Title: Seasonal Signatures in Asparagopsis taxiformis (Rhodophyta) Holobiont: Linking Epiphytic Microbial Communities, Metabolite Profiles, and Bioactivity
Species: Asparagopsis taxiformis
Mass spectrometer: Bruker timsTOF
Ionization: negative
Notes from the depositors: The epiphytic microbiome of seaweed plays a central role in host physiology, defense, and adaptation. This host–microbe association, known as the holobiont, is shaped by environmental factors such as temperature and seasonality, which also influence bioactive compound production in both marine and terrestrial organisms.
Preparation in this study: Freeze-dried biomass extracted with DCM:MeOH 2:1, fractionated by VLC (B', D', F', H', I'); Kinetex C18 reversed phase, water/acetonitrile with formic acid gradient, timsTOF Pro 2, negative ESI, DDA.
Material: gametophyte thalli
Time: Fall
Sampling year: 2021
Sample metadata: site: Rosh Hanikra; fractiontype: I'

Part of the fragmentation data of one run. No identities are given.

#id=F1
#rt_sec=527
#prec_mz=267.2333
        mass           RA
    267.2320         1000

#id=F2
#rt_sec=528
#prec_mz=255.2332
        mass           RA
    255.2330         1000

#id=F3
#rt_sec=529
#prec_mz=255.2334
        mass           RA
    255.2322         1000

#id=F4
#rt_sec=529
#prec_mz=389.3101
        mass           RA
    329.2901         1000

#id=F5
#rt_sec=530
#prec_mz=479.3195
        mass           RA
    418.2769          104
    479.3200         1000

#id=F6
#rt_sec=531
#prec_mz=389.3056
        mass           RA
    209.0183         1000

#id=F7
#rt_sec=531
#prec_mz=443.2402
        mass           RA
    112.9854         1000
    425.1302          976

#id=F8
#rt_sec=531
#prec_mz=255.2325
        mass           RA
    255.2327         1000

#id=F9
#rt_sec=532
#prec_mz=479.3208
        mass           RA
    479.3210         1000

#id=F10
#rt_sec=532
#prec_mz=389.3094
        mass           RA
    389.3050         1000

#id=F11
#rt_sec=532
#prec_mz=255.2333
        mass           RA
    245.6369           80
    255.2329         1000

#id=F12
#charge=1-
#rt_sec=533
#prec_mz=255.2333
        mass           RA
    237.2245           16
    255.2332         1000

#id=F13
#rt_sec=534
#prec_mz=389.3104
        mass           RA
    389.3082         1000

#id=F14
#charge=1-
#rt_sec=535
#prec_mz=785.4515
        mass           RA
    225.0044           53
    785.4484         1000

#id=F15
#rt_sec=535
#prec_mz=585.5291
        mass           RA
    255.2337         1000
    256.2365          146

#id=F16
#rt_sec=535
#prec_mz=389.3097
        mass           RA
    329.2897          649
    389.3063         1000

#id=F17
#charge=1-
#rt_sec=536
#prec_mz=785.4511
        mass           RA
    253.2161           30
    785.4507         1000

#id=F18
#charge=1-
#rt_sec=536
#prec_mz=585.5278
        mass           RA
    255.2332         1000
    256.2370          150

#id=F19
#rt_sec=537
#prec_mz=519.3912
        mass           RA
    473.3871         1000

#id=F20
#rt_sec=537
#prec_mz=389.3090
        mass           RA
    389.3080         1000

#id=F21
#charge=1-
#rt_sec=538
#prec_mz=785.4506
        mass           RA
    126.9051           49
    783.4314           41
    785.4503         1000

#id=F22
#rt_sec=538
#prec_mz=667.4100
        mass           RA
    667.4087         1000

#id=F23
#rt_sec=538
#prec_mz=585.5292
        mass           RA
    255.2334         1000
    256.2363          206

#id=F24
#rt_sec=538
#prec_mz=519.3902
        mass           RA
    473.3922         1000
    519.3949          692

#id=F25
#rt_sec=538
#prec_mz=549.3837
        mass           RA
    215.1632          107
    229.1810         1000
    230.1836          310
    243.1956           96
    319.1877          147
    533.3491          112
    549.3828          243

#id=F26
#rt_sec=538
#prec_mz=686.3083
        mass           RA
    312.2910         1000

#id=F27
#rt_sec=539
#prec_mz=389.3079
        mass           RA
    329.2841          890
    345.3161          670
    389.3087         1000

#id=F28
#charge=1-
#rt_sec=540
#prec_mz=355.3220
        mass           RA
    309.3195           34
    355.3213         1000

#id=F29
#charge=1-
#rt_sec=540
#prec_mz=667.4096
        mass           RA
    112.9866           48
    667.4078         1000

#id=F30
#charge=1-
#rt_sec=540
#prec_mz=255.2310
        mass           RA
    237.2267            9
    255.2331         1000

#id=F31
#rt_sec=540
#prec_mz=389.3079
        mass           RA
    389.3048         1000

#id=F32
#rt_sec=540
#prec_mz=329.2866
        mass           RA
    221.1545           42
    311.2787           83
    312.2825           35
    313.2554           70
    329.2889         1000

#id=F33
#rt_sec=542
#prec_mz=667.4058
        mass           RA
    132.9502           85
    667.4081         1000

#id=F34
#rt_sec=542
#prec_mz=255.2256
        mass           RA
    154.0624         1000
    216.2047          841

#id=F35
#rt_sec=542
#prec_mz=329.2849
        mass           RA
    221.1529           20
    295.2451           22
    311.2770           40
    313.2534           75
    329.2877         1000

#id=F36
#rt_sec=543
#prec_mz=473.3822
        mass           RA
    219.0877          173
    387.2797          196
    457.3510          165
    473.3854         1000

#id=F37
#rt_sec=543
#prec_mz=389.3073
        mass           RA
    329.2825          234
    389.3058         1000

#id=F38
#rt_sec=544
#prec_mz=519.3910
        mass           RA
    473.3807         1000

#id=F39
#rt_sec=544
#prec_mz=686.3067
        mass           RA
    355.2977         1000

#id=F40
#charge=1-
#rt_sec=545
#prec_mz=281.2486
        mass           RA
    281.2487         1000

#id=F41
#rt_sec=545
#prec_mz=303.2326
        mass           RA
    219.0827           56
    303.2333         1000

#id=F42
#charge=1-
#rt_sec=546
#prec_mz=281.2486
        mass           RA
    263.2394            9
    281.2492         1000

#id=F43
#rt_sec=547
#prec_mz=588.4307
        mass           RA
    112.9848          130
    255.2333          360
    256.2363          124
    281.2491         1000
    282.2476          177
    507.8018          224
    588.4312          711

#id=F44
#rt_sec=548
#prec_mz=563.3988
        mass           RA
    229.1813         1000
    230.1849          109
    231.1846           90
    243.1978          837
    281.2483          889
    282.2502          171
    319.1950          132
    320.2023          115
    563.3962          286

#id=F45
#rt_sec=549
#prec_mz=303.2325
        mass           RA
    219.0855           75
    303.2318         1000

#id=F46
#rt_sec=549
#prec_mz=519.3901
        mass           RA
    473.3856         1000

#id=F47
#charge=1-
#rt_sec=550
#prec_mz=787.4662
        mass           RA
    126.9050          122
    225.0105           46
    253.2086           58
    254.2218           75
    785.4514           63
    785.6669           53
    787.4667         1000

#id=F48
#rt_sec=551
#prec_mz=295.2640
        mass           RA
    295.2650         1000

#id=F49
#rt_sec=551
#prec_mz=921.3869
        mass           RA
    126.9047          205
    281.2499          537
    793.4634          119
    921.3866         1000

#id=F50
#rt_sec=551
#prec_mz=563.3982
        mass           RA
    229.1821          939
    230.1857          185
    243.1786          131
    243.1953          957
    244.1920          124
    255.2355          138
    281.2461         1000
    282.2508          426
    349.2018          148
    509.3908          128
    563.3944          711

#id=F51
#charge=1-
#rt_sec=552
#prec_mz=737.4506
        mass           RA
    126.9052           10
    737.4512         1000

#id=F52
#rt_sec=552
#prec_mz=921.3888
        mass           RA
    126.9045          322
    281.2497          635
    793.4856          276
    921.3894         1000

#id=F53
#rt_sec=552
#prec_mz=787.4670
        mass           RA
    785.4576           98
    785.6660           85
    787.4664         1000

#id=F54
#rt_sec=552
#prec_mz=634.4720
        mass           RA
    303.2351          292
    634.4673         1000

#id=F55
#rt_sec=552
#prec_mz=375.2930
        mass           RA
    281.2487         1000

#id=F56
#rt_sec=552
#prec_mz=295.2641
        mass           RA
    295.2676         1000

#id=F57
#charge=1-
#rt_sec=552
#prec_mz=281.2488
        mass           RA
    131.0891           11
    281.2486         1000

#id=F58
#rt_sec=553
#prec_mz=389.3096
        mass           RA
    329.2910          462
    345.3156          538
    389.3047         1000

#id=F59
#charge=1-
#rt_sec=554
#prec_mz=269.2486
        mass           RA
    269.2491         1000

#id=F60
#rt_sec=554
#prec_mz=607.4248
        mass           RA
    257.2129          815
    279.2339          172
    349.2050          546
    605.4655          234
    607.4243         1000

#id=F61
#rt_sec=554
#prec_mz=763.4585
        mass           RA
    251.2025           72
    529.2504          140
    763.4644         1000

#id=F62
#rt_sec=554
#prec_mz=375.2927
        mass           RA
    281.2485         1000

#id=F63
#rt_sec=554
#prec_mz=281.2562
        mass           RA
    281.2488         1000
